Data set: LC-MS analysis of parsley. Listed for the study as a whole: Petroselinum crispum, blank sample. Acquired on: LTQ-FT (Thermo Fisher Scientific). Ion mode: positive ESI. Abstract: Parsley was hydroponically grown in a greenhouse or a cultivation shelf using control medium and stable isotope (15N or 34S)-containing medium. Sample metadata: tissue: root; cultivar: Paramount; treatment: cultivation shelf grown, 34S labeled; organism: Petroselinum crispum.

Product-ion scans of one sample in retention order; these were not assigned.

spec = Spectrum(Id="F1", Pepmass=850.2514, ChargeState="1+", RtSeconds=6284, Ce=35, productMz=[282.2640, 317.3355, 497.1805, 539.5101, 541.9862, 546.5563, 567.4474, 577.6707, 597.3945, 607.3994, 637.0262, 640.5861, 658.7753, 663.4811, 675.4725, 676.0853, 697.7562, 703.4388, 738.6840, 747.2731, 749.6618, 761.9656, 762.7655, 763.9367, 775.0248, 787.7925, 788.8607, 789.8720, 791.6326, 792.9079, 793.8082, 803.7348, 804.9383, 822.6897, 831.6260, 832.7234], rel=[12, 7, 17, 8, 10, 8, 9, 13, 9, 10, 21, 10, 11, 8, 11, 8, 8, 8, 9, 9, 8, 10, 8, 8, 17, 15, 24, 8, 15, 8, 13, 15, 10, 14, 100, 53])

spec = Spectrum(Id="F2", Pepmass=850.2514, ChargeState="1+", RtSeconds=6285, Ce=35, productMz=[339.2060, 409.1970, 430.0922, 435.4499, 479.3923, 480.4651, 489.4170, 492.5659, 520.5364, 528.7887, 544.7521, 563.7372, 570.8077, 575.2363, 595.5880, 603.5480, 655.6187, 658.6868, 662.6979, 674.4499, 691.4979, 699.6083, 727.7620, 737.2669, 744.3991, 747.7357, 760.6408, 763.7780, 777.6964, 783.7720, 787.6252, 790.0588, 805.7540, 807.9420, 832.6541, 833.7971], rel=[36, 68, 24, 20, 19, 36, 20, 22, 51, 20, 36, 23, 31, 42, 46, 24, 26, 20, 57, 46, 34, 22, 54, 34, 23, 64, 20, 85, 54, 23, 63, 87, 53, 56, 94, 100])

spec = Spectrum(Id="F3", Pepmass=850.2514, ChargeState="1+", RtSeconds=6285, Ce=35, productMz=[263.1726, 323.7605, 463.8539, 489.2640, 503.6611, 517.4943, 531.3999, 541.4930, 550.7506, 551.6400, 575.5285, 581.7852, 601.2927, 605.8384, 608.6275, 609.7966, 630.7686, 651.4413, 657.3539, 663.5739, 677.6537, 679.5034, 682.6193, 693.5772, 763.5850, 776.6157, 777.6094, 779.7324, 791.1496, 792.1924, 805.5313, 807.7814, 814.1238, 823.8902, 833.6972, 834.8133], rel=[11, 16, 15, 11, 22, 16, 25, 23, 21, 10, 17, 17, 25, 11, 15, 12, 18, 26, 25, 17, 12, 12, 12, 11, 44, 12, 19, 13, 13, 17, 26, 19, 12, 17, 100, 56])

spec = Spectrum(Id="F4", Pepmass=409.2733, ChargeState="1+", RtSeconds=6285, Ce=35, productMz=[167.1617, 193.1531, 197.1155, 199.0868, 201.1711, 215.1215, 225.1397, 243.2057, 271.1722, 281.2251, 282.2115, 283.2155, 299.2407, 349.2431, 351.3905, 363.3038, 373.2882, 391.3472], rel=[4, 9, 3, 5, 5, 2, 5, 7, 3, 6, 4, 4, 100, 2, 2, 3, 4, 23])

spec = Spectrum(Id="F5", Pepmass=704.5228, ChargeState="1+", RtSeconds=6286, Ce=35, productMz=[245.0643, 296.3077, 298.2964, 314.1691, 357.3260, 362.2799, 383.2267, 385.2744, 435.3590, 448.2776, 465.5014, 470.1986, 477.5417, 516.6193, 517.4094, 534.3535, 558.4626, 578.6985, 585.7288, 588.7126, 615.8367, 616.8396, 643.8372, 645.8173, 646.5730, 648.0015, 655.6666, 658.6806, 661.1134, 662.6421, 667.8576, 669.8621, 677.0261, 686.8572, 687.6293, 689.4448], rel=[23, 19, 16, 41, 14, 52, 15, 16, 14, 19, 18, 22, 21, 16, 32, 21, 35, 26, 15, 22, 21, 30, 19, 27, 90, 24, 16, 52, 19, 24, 18, 22, 18, 87, 100, 27])

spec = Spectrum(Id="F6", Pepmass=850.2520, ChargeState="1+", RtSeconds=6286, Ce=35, productMz=[351.1879, 445.3328, 474.3732, 509.5168, 517.8781, 519.5430, 543.7391, 547.5350, 568.0099, 581.3278, 589.5392, 595.6453, 597.5085, 601.5168, 609.8353, 633.4539, 635.4681, 636.1812, 677.6404, 683.5494, 689.6356, 731.6840, 737.6542, 739.4144, 747.6049, 751.8972, 761.4951, 789.0548, 789.8018, 791.2045, 791.9312, 793.5800, 803.7491, 822.4588, 831.8137, 832.8370], rel=[28, 17, 21, 16, 20, 35, 30, 21, 35, 37, 26, 27, 16, 21, 22, 32, 42, 18, 23, 17, 35, 39, 26, 24, 17, 33, 25, 40, 27, 62, 22, 52, 23, 40, 100, 45])

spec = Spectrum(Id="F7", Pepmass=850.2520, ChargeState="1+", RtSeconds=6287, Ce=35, productMz=[301.1200, 311.2780, 355.3770, 369.2305, 437.2620, 473.4625, 480.7485, 502.3941, 503.7638, 520.3633, 536.6459, 572.3920, 575.5718, 607.7274, 614.7404, 631.8962, 642.9366, 643.6869, 653.6390, 657.1381, 660.5588, 685.7736, 732.7701, 762.3976, 769.8500, 773.7485, 790.0314, 790.8400, 791.5431, 792.7948, 802.4034, 804.7048, 806.7103, 821.2729, 832.5515, 833.7542], rel=[32, 29, 20, 19, 18, 15, 15, 27, 30, 30, 16, 19, 23, 17, 17, 18, 23, 19, 15, 21, 23, 32, 18, 16, 16, 19, 18, 43, 31, 45, 16, 31, 24, 17, 82, 100])

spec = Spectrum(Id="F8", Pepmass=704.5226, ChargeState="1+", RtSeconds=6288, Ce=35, productMz=[203.0919, 247.2473, 297.2728, 375.3395, 407.0613, 416.2609, 421.4767, 461.7065, 477.1781, 495.5658, 513.6797, 533.6496, 542.4988, 555.4284, 571.4942, 572.6583, 612.7543, 615.7691, 616.5223, 631.5962, 640.7574, 642.5599, 643.6384, 644.8645, 645.7797, 646.7536, 647.5323, 659.8986, 660.9543, 668.7051, 672.4362, 675.7402, 677.0002, 677.6823, 685.8002, 686.8607], rel=[14, 11, 10, 10, 11, 16, 14, 10, 10, 12, 11, 10, 18, 10, 18, 10, 9, 32, 21, 9, 40, 12, 23, 11, 67, 66, 29, 14, 24, 42, 16, 28, 10, 9, 51, 100])

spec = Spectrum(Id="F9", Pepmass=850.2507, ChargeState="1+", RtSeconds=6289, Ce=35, productMz=[389.3969, 425.3402, 447.5080, 468.8425, 495.6613, 524.2649, 563.0143, 577.5483, 579.5737, 608.0636, 613.9150, 631.9642, 635.4241, 647.4931, 657.5377, 677.7154, 689.3752, 701.3873, 707.5910, 715.7604, 716.8388, 717.4721, 719.6999, 722.6353, 741.3601, 761.6071, 765.8596, 768.8481, 771.8609, 789.6901, 793.9695, 802.9428, 806.7337, 816.4224, 831.5661, 832.6677], rel=[26, 23, 19, 23, 17, 31, 31, 25, 23, 18, 21, 25, 17, 26, 29, 26, 58, 24, 29, 64, 60, 29, 100, 29, 57, 40, 21, 25, 20, 64, 24, 23, 27, 21, 99, 43])

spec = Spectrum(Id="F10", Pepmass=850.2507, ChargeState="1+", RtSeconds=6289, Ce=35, productMz=[483.3551, 521.2650, 534.4560, 543.6041, 544.2200, 557.4466, 558.1188, 566.9133, 587.8168, 595.5775, 609.5892, 625.5563, 632.5545, 634.2656, 637.6890, 679.6171, 695.7914, 699.5888, 710.3557, 722.5018, 723.4870, 733.7667, 739.3998, 749.5137, 750.6790, 763.5309, 765.5983, 769.5343, 776.6694, 791.5209, 793.9017, 806.8510, 823.6574, 832.6792, 833.7107, 834.4003], rel=[13, 15, 13, 23, 16, 13, 18, 12, 12, 52, 15, 17, 15, 19, 12, 21, 12, 11, 15, 19, 17, 17, 12, 13, 14, 26, 17, 12, 14, 18, 16, 23, 12, 53, 100, 18])

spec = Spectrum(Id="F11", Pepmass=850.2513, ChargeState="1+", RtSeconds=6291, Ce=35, productMz=[295.2401, 337.1992, 395.4076, 407.0748, 415.3402, 477.5833, 518.5623, 595.3812, 603.6678, 615.6860, 619.7111, 634.8745, 635.5298, 639.0467, 653.5884, 673.3912, 703.7692, 721.5886, 730.7083, 735.5965, 747.8439, 750.1619, 761.9850, 769.0392, 772.0174, 775.7253, 777.7145, 781.0657, 788.9174, 789.7418, 791.6569, 803.5953, 815.3018, 818.8204, 831.7874, 832.8110], rel=[14, 10, 10, 9, 8, 13, 9, 9, 10, 10, 14, 12, 15, 15, 16, 11, 9, 11, 17, 8, 10, 16, 9, 15, 11, 22, 16, 13, 12, 20, 17, 9, 38, 8, 100, 30])

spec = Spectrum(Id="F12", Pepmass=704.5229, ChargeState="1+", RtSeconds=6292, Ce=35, productMz=[287.0707, 299.3243, 359.1421, 375.3555, 393.3567, 405.1712, 415.3288, 417.3563, 419.5162, 437.2551, 446.4985, 463.2939, 465.4799, 477.2895, 479.9166, 525.9664, 534.7153, 544.2769, 546.5386, 550.5307, 565.4484, 571.6493, 572.3155, 584.4289, 589.6237, 641.0157, 642.3379, 643.6043, 644.7232, 646.9697, 658.5669, 659.7627, 676.4383, 677.6764, 685.8574, 686.7094], rel=[25, 11, 8, 10, 13, 19, 11, 9, 8, 10, 12, 13, 8, 15, 12, 15, 13, 19, 14, 30, 14, 21, 14, 8, 9, 11, 13, 10, 33, 44, 16, 31, 20, 16, 42, 100])

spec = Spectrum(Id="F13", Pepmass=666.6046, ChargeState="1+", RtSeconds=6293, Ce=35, productMz=[217.1255, 239.2838, 281.2104, 317.1168, 389.3380, 395.0389, 408.3537, 429.4811, 460.4270, 466.7093, 476.7849, 505.9677, 507.4225, 511.7833, 521.5602, 526.5835, 527.6702, 549.8260, 563.7687, 567.4432, 577.2168, 589.6158, 593.0967, 594.4452, 595.2902, 606.8082, 610.2684, 621.7775, 623.5690, 639.0429, 648.7000, 649.6896], rel=[4, 5, 5, 8, 5, 6, 3, 3, 3, 7, 3, 6, 8, 4, 5, 12, 8, 10, 4, 6, 8, 20, 11, 4, 11, 9, 14, 14, 6, 5, 100, 7])

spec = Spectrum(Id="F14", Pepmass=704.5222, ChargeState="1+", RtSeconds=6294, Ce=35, productMz=[333.3701, 426.4663, 455.2943, 463.5242, 480.5784, 491.4797, 504.7221, 505.6539, 507.1158, 517.6892, 523.4686, 524.8040, 529.8161, 531.3762, 535.7460, 536.3769, 541.0464, 549.2971, 571.5797, 573.7711, 588.7622, 590.2146, 595.5604, 603.7528, 605.7441, 626.5308, 631.8305, 633.8312, 646.6700, 657.6614, 659.8067, 672.6479, 675.7350, 685.8395, 686.6120, 687.8500], rel=[32, 33, 66, 39, 26, 33, 59, 49, 37, 52, 22, 45, 54, 31, 53, 73, 30, 24, 39, 40, 41, 33, 64, 44, 44, 28, 29, 43, 27, 21, 31, 26, 24, 62, 100, 22])

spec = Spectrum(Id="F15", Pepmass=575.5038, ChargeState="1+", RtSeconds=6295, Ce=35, productMz=[163.0781, 175.2215, 205.2120, 221.2049, 239.1863, 245.2437, 259.7315, 275.3245, 283.1731, 313.3696, 337.1556, 341.3181, 378.0991, 405.4178, 421.4771, 432.8313, 445.4690, 458.1141, 462.7043, 471.5439, 487.4800, 501.5017, 503.6824, 513.7688, 515.5692, 516.5603, 517.5334, 529.5035, 533.4758, 543.4356, 545.5262, 547.5245, 556.4374, 557.4833, 558.5394, 567.3807], rel=[10, 23, 15, 11, 18, 39, 10, 13, 9, 32, 9, 10, 10, 9, 11, 10, 9, 13, 10, 14, 32, 15, 9, 15, 38, 20, 100, 12, 14, 16, 9, 9, 39, 98, 11, 15])

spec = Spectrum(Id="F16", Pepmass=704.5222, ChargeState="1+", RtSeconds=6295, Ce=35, productMz=[293.2207, 366.2749, 372.2996, 380.3175, 413.4662, 480.5131, 484.4824, 489.7919, 498.4634, 505.3139, 507.3568, 517.8754, 523.5230, 531.8231, 532.7692, 546.2708, 547.7863, 572.7061, 586.4766, 590.3079, 601.6132, 617.4600, 621.0255, 647.0181, 647.8425, 648.6503, 655.2205, 658.8902, 659.7801, 660.8577, 667.5741, 668.7886, 673.1260, 685.7160, 686.5728, 687.6865], rel=[19, 17, 12, 29, 48, 16, 31, 19, 49, 23, 13, 22, 14, 20, 45, 19, 17, 17, 12, 19, 27, 48, 19, 85, 28, 17, 38, 43, 14, 32, 13, 12, 49, 85, 100, 97])

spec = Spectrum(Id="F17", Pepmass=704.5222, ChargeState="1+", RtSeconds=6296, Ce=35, productMz=[278.2602, 280.8101, 321.3569, 330.1927, 335.2386, 347.3406, 357.2194, 437.5299, 460.7721, 463.4573, 475.1703, 476.2147, 477.4273, 481.6911, 487.2893, 489.4114, 491.5487, 505.2745, 509.1945, 523.3504, 541.9070, 555.5430, 575.4594, 591.7786, 617.2321, 617.8563, 619.5703, 629.4537, 631.3873, 643.3147, 645.7582, 659.5850, 661.7010, 673.9612, 687.4966, 688.8827], rel=[5, 7, 7, 6, 8, 7, 8, 8, 8, 9, 6, 6, 8, 5, 7, 7, 9, 14, 5, 7, 7, 5, 8, 8, 15, 7, 9, 9, 5, 7, 13, 15, 7, 10, 100, 19])

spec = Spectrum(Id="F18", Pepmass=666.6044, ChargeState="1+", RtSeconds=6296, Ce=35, productMz=[208.1263, 236.2890, 335.2537, 373.7228, 393.4848, 408.2750, 415.3406, 458.2618, 465.3179, 474.8026, 479.5032, 495.5182, 520.2525, 545.5689, 554.5936, 566.2798, 568.6275, 596.6625, 606.4761, 608.1020, 610.4741, 620.1592, 623.0056, 623.8515, 624.7429, 628.2611, 630.9473, 635.5184, 637.8206, 648.6373, 649.8566], rel=[8, 8, 7, 6, 5, 6, 4, 19, 16, 15, 17, 11, 10, 20, 26, 7, 4, 10, 22, 23, 34, 54, 5, 14, 11, 9, 24, 10, 10, 100, 59])

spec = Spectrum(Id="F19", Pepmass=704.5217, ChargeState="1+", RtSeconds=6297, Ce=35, productMz=[211.2381, 269.2134, 352.3754, 399.4340, 400.3597, 441.3199, 455.3167, 472.3386, 476.2306, 527.3711, 532.1995, 545.7608, 560.7339, 562.7961, 565.6191, 574.3998, 585.6788, 587.3951, 602.5460, 605.6433, 616.7263, 620.9616, 628.5200, 629.6135, 643.7038, 645.9141, 646.5539, 647.7777, 658.4982, 661.3848, 663.4622, 667.4968, 668.4514, 669.2930, 685.8007, 686.7309], rel=[12, 16, 16, 30, 10, 17, 13, 22, 24, 19, 14, 10, 14, 20, 13, 46, 14, 44, 15, 9, 18, 24, 17, 10, 36, 47, 24, 20, 27, 22, 18, 14, 10, 13, 19, 100])

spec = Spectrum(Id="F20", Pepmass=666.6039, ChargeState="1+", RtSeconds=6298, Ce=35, productMz=[289.9473, 331.2042, 355.4227, 368.4034, 398.4420, 421.4467, 425.4796, 456.7288, 458.4117, 474.4883, 494.3660, 508.5154, 509.4283, 523.3868, 527.5548, 529.2978, 533.7197, 554.5536, 572.9633, 574.5432, 578.9765, 581.5012, 583.9832, 602.6638, 607.1385, 607.7521, 609.0749, 624.4179, 634.5536, 638.8193, 639.7885, 647.8196, 648.9149, 649.6072, 651.4633, 652.4145], rel=[5, 5, 5, 5, 6, 7, 7, 11, 7, 19, 6, 19, 8, 17, 7, 16, 16, 8, 13, 7, 19, 9, 14, 10, 13, 18, 16, 4, 16, 37, 19, 10, 100, 32, 8, 14])

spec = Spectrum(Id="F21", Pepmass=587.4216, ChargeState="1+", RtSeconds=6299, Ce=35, productMz=[203.1715, 245.1985, 260.2356, 262.2863, 308.3016, 333.3383, 334.3445, 338.4142, 345.4145, 348.4090, 383.3810, 391.3723, 392.3380, 399.1879, 409.3456, 432.4603, 435.5206, 448.5472, 485.6583, 486.4846, 487.5059, 510.5488, 524.5418, 525.9501, 526.6339, 528.5290, 529.5892, 537.1667, 540.6216, 541.6017, 542.5242, 551.4990, 552.5094, 559.5726, 569.4930, 570.5540], rel=[4, 3, 4, 9, 5, 3, 3, 5, 15, 4, 3, 5, 4, 3, 27, 3, 4, 3, 3, 7, 3, 3, 3, 3, 6, 3, 9, 3, 3, 4, 5, 5, 9, 3, 100, 46])

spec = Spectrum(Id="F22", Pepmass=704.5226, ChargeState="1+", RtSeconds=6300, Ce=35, productMz=[281.3485, 307.3527, 353.2288, 367.3186, 419.3486, 435.2358, 437.3615, 455.3918, 471.4532, 477.4380, 481.6763, 493.4000, 517.5455, 531.5226, 550.5091, 575.7774, 579.2094, 587.7930, 590.7220, 598.6616, 601.3369, 603.5194, 615.7689, 617.6478, 629.8271, 631.4379, 645.0886, 645.8237, 647.2343, 647.8686, 661.8221, 662.9786, 671.4859, 673.4965, 687.6420, 704.5156], rel=[8, 11, 8, 14, 15, 34, 10, 10, 12, 26, 14, 21, 14, 24, 19, 10, 9, 10, 7, 8, 17, 18, 10, 13, 15, 21, 9, 14, 19, 26, 56, 25, 11, 26, 100, 34])

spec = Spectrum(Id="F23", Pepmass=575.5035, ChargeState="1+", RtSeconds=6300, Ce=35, productMz=[173.0371, 175.1690, 177.1966, 203.1953, 209.1095, 221.1284, 239.0831, 245.3101, 263.2247, 269.2734, 301.3646, 311.3704, 319.2491, 332.2421, 433.2469, 435.6646, 443.2628, 459.3964, 461.0760, 486.3154, 487.4753, 491.0638, 499.9109, 501.1096, 515.5398, 516.5327, 517.4288, 528.6130, 529.4704, 531.5768, 533.6132, 543.6219, 546.9669, 556.5142, 557.5322, 558.7123], rel=[11, 23, 10, 12, 9, 9, 46, 14, 88, 12, 10, 11, 57, 19, 22, 13, 15, 21, 9, 14, 26, 13, 12, 31, 37, 49, 82, 12, 21, 11, 12, 14, 18, 48, 100, 21])

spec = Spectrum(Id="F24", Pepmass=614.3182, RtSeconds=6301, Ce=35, productMz=[199.0538, 237.1355, 338.3872, 347.3075, 361.2624, 384.3359, 393.3087, 465.4293, 497.0333, 545.8967, 585.4022, 595.4155, 596.4490, 597.4664], rel=[83, 28, 47, 25, 30, 31, 38, 21, 74, 18, 19, 54, 100, 39])

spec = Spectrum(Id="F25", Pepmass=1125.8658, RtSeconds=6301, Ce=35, productMz=[734.2422], rel=[100])

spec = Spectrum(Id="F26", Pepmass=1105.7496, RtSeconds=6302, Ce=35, productMz=[833.7063, 980.7939, 986.7109], rel=[100, 91, 75])

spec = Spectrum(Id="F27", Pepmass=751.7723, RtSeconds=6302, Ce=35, productMz=[376.3206, 405.3930, 508.5800, 577.8016, 667.6394, 691.2968], rel=[42, 61, 33, 14, 55, 100])

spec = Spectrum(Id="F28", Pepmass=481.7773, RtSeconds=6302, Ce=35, productMz=[198.8842, 269.2805, 315.2282, 323.3494, 326.9487, 336.9749, 354.1529, 362.2730, 422.7065, 435.4204, 440.4262, 451.3004, 463.4265, 472.9773], rel=[10, 10, 11, 50, 78, 22, 22, 22, 14, 11, 17, 28, 100, 44])

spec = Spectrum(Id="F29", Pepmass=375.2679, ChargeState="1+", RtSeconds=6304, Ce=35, productMz=[127.8649, 129.0792, 152.1445, 169.0410, 171.2019, 185.1254, 189.0709, 192.9897, 195.2340, 197.0648, 199.8365, 213.2221, 235.2430, 239.2086, 245.2975, 249.2958, 251.2234, 253.0743, 271.2117, 276.1338, 277.2736, 279.2932, 287.2499, 291.2768, 295.2505, 305.3601, 309.2707, 315.2162, 319.3040, 329.3419, 333.6816, 347.3851, 354.2443, 357.3177, 359.1955, 360.1422], rel=[25, 30, 27, 24, 26, 23, 14, 19, 30, 12, 12, 50, 14, 28, 14, 12, 13, 12, 11, 11, 23, 23, 12, 56, 18, 52, 25, 12, 16, 29, 75, 52, 13, 100, 54, 12])

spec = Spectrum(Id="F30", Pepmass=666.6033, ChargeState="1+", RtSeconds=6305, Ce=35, productMz=[207.0835, 210.8832, 279.0198, 311.7544, 341.0027, 384.7763, 397.0875, 427.2813, 445.3646, 465.2346, 466.0299, 486.4067, 496.2129, 502.3607, 535.1882, 537.5906, 553.3517, 558.5135, 584.8295, 587.2497, 594.1896, 595.6909, 600.1662, 602.7193, 618.0403, 620.2316, 624.7668, 629.4755, 635.7014, 639.4717, 641.0632, 642.0833, 648.1526, 649.5847, 657.1688], rel=[65, 19, 15, 15, 18, 40, 19, 20, 48, 20, 12, 33, 23, 16, 37, 34, 12, 81, 100, 16, 30, 37, 60, 24, 33, 16, 71, 30, 41, 27, 19, 56, 51, 53, 79])

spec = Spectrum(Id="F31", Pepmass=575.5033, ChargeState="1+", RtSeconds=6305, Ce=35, productMz=[180.8956, 188.9684, 201.2382, 207.1976, 221.1898, 239.1319, 249.1481, 263.1872, 268.2175, 283.3345, 309.1926, 310.0889, 319.3380, 322.2638, 334.9943, 376.1456, 393.3902, 404.4590, 417.4811, 451.2675, 483.4457, 490.0380, 501.2756, 515.6898, 518.1672, 520.0176, 528.9564, 534.1263, 539.5082, 544.0004, 552.4777, 554.4303, 557.3227, 558.1076, 559.0179, 560.3642], rel=[16, 9, 22, 15, 10, 45, 11, 38, 9, 25, 21, 24, 87, 9, 12, 11, 31, 8, 14, 18, 7, 9, 17, 18, 14, 13, 43, 50, 14, 16, 19, 21, 100, 31, 16, 25])

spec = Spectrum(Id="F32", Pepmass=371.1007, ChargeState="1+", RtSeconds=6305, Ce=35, productMz=[355.1362], rel=[100])

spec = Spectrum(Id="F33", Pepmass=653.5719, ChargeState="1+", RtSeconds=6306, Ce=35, productMz=[271.9988, 281.1438, 325.7009, 355.1566, 356.3620, 383.4003, 401.3977, 412.9570, 415.1560, 430.2225, 468.6533, 491.1738, 496.4749, 511.6805, 517.2451, 524.8885, 573.1119, 579.7569, 587.1511, 589.2302, 590.8560, 596.6811, 605.1348, 607.2855, 608.0778, 609.3127, 611.9653, 622.9451, 625.4829, 629.8588, 632.8186, 635.2011, 636.3917, 637.1596, 638.2873, 640.1595], rel=[9, 19, 8, 8, 9, 17, 11, 7, 56, 15, 9, 9, 17, 7, 7, 7, 22, 8, 7, 15, 9, 14, 16, 7, 7, 17, 43, 17, 9, 9, 10, 42, 32, 100, 31, 22])

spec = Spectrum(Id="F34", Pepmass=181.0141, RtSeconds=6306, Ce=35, productMz=[139.9420, 153.1139, 163.0986, 166.2150], rel=[100, 2, 2, 4])

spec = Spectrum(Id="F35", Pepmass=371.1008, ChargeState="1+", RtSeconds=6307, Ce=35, productMz=[329.9625, 355.1151], rel=[5, 100])

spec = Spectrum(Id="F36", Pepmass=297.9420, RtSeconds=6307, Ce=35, productMz=[159.0874, 189.1425, 197.1716, 209.0672, 210.0995, 211.0880, 213.1988, 227.2190, 228.1205, 241.1210, 242.2021, 243.9279, 253.2140, 254.1736, 255.1924, 256.9977, 261.7337, 266.1674, 267.0837, 268.1978, 269.1555, 270.2679, 274.8547, 277.2792, 280.1693, 281.1254, 282.2078, 283.9173, 284.9402, 289.2606], rel=[3, 3, 3, 8, 3, 3, 9, 2, 2, 2, 4, 2, 3, 5, 5, 30, 4, 5, 4, 3, 9, 6, 6, 3, 4, 100, 39, 7, 2, 3])

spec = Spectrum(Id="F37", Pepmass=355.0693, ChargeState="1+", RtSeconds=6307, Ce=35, productMz=[267.0425, 285.0944, 313.2496, 313.9424, 331.1105, 331.7803, 336.2561, 339.0450], rel=[100, 16, 9, 13, 3, 3, 3, 5])

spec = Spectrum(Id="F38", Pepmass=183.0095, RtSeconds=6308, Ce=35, productMz=[116.9805, 117.9742, 139.0614, 141.9091, 154.0202, 155.0280, 156.0561, 161.0902, 165.0631, 166.1335, 167.0869, 168.1166, 180.0934], rel=[6, 3, 8, 100, 3, 13, 2, 10, 6, 4, 6, 18, 11])

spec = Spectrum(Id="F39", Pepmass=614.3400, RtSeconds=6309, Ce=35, productMz=[273.2027, 359.2913, 442.2593, 476.3594, 482.3873, 488.4294, 496.0731, 503.5204, 508.8152, 522.3494, 523.7084, 526.3090, 551.9675, 564.1495, 565.5839, 567.8891, 568.8898, 569.6496, 570.2993, 571.3853, 572.6982, 573.7475, 585.7342, 589.9932, 590.8019, 591.6854, 593.4059, 594.2792, 595.7297, 596.6309, 597.2597, 599.0691, 599.7612, 602.3322, 604.3340, 605.6208], rel=[6, 3, 4, 3, 3, 3, 3, 9, 4, 5, 4, 4, 4, 4, 4, 12, 4, 12, 14, 7, 100, 42, 9, 21, 23, 23, 9, 7, 42, 19, 4, 3, 5, 9, 4, 6])

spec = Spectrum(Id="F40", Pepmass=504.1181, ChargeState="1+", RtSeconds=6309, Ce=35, productMz=[238.0911, 239.1169, 265.1030, 266.0543, 267.1183, 281.2782, 341.2041, 367.2714, 370.2278, 395.1606, 396.1355, 411.3032, 415.7941, 431.2818, 432.2240, 443.1952, 458.3485, 459.2447, 460.2122, 461.2000, 462.9087, 463.7537, 475.3746, 476.3320, 477.1491, 480.0923, 480.8721, 485.3208, 486.2671, 487.2987, 488.4112, 492.3199], rel=[30, 5, 15, 38, 6, 2, 4, 3, 3, 48, 10, 5, 2, 3, 3, 2, 5, 4, 23, 6, 35, 3, 6, 8, 2, 4, 5, 15, 100, 26, 7, 2])
